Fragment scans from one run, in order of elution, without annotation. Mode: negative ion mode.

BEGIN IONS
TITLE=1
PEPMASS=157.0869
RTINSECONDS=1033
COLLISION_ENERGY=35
59.0135 999
END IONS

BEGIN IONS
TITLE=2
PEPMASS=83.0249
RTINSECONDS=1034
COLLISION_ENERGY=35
68.1118 999
66.0590 973
70.0803 859
END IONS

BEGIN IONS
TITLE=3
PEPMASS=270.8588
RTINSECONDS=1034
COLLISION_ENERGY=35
250.0541 999
69.0135 872
63.0089 855
58.9413 810
END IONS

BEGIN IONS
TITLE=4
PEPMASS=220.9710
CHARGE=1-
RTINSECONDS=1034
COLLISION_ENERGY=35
59.0133 999
166.9833 479
56.9634 281
END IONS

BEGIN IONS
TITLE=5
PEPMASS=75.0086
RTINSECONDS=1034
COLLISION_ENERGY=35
75.0082 999
62.1026 379
51.8193 354
50.4668 351
70.9375 346
55.0685 318
END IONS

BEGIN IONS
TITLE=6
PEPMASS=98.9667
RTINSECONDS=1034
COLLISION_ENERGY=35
60.9926 999
59.0134 350
88.3810 330
61.1957 293
72.1667 272
52.2467 257
51.3183 255
56.3530 250
70.4578 242
83.6995 240
50.0608 239
71.1886 229
END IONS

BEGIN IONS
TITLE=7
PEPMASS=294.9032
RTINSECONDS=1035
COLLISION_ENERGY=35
59.0135 999
93.9104 122
182.8841 121
244.9911 121
103.9984 120
217.0974 111
281.8055 111
58.0407 108
206.2035 101
82.1150 100
END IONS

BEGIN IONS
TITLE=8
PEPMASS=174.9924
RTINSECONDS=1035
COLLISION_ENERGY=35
59.0135 999
73.8376 178
52.0314 149
134.7929 145
52.1622 144
149.2293 142
71.2718 140
60.5238 139
138.2713 136
75.9954 131
END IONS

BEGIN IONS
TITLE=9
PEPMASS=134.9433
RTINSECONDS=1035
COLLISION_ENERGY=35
59.0134 999
71.2960 488
79.8688 481
67.1390 471
68.8176 466
54.3010 457
110.2118 452
74.8401 437
END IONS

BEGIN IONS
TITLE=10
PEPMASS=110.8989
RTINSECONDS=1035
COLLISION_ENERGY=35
63.1496 999
62.2265 998
90.1259 975
56.7429 947
56.7443 877
62.1687 861
55.9384 838
63.2625 813
55.8622 809
69.6996 773
67.4382 736
END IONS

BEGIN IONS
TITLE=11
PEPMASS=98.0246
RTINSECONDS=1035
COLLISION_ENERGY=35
58.8485 999
66.7098 960
61.4124 936
58.0766 890
53.3765 843
END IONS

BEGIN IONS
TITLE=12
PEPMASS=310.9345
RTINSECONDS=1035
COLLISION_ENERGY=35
173.5431 999
59.0134 866
183.0114 344
55.5191 290
91.6043 281
117.2328 257
60.4773 256
84.8291 247
63.3585 245
127.9324 243
50.7739 233
END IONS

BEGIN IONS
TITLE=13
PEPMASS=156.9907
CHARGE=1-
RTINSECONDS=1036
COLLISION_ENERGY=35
59.0135 999
END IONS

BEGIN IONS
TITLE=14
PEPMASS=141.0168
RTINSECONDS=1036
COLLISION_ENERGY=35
59.0135 999
END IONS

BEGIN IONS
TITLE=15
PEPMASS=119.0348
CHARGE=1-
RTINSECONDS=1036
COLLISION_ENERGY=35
59.0135 999
END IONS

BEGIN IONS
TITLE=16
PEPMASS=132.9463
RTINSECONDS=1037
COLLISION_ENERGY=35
59.0135 999
63.9001 159
85.9669 154
64.0328 149
END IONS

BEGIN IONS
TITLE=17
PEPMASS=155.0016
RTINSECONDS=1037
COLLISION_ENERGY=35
59.0135 999
END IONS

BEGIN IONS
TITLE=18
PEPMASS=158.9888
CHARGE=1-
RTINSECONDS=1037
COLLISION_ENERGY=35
59.0135 999
61.0176 63
END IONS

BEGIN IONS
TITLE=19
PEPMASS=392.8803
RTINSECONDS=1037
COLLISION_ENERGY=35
59.0135 999
156.9902 256
77.9872 205
121.1620 194
END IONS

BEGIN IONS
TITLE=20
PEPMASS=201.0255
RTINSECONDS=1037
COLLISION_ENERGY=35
59.0135 999
111.9697 104
98.0423 100
192.8302 99
149.9726 98
64.9636 93
END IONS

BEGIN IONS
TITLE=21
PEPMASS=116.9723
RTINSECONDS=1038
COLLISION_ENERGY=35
59.0134 999
73.0289 748
61.9236 673
99.9253 573
88.9249 534
66.9437 497
END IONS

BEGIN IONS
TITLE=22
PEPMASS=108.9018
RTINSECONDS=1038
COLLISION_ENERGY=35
59.1952 999
102.4261 882
69.7262 869
END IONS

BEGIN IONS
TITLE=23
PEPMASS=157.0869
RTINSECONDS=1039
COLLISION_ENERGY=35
59.0135 999
END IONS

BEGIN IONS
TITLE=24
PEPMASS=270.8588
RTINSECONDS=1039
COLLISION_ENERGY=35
59.0135 999
221.8224 811
224.1595 785
177.2073 726
130.9732 699
100.9144 661
END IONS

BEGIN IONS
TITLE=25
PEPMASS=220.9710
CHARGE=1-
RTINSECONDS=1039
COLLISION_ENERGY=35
59.0134 999
149.9892 517
150.0022 468
128.9864 458
END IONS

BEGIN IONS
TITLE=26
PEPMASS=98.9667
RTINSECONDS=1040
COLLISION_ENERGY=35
60.9926 999
61.9679 331
77.8273 297
56.2373 295
68.7491 294
END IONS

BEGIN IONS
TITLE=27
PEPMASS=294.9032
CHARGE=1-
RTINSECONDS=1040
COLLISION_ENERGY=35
59.0135 999
57.9969 104
69.0790 101
140.0131 100
184.1823 95
END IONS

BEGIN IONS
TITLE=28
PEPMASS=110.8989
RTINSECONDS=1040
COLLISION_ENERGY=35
61.8204 999
108.2194 874
57.0895 837
58.9684 812
61.3147 776
END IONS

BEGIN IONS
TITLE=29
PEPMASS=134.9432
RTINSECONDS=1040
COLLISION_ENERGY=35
59.0134 999
61.9554 449
END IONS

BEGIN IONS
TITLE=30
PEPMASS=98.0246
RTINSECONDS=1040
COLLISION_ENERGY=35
55.8474 999
54.3296 836
76.1917 816
67.5010 776
58.6545 773
52.7457 772
74.0752 715
END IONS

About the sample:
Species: Vibrio cholerae
Mass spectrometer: Thermo Fusion Orbitrap
Strain: N16961 background
Material: bacterial cells
Method: hilic neg
Sample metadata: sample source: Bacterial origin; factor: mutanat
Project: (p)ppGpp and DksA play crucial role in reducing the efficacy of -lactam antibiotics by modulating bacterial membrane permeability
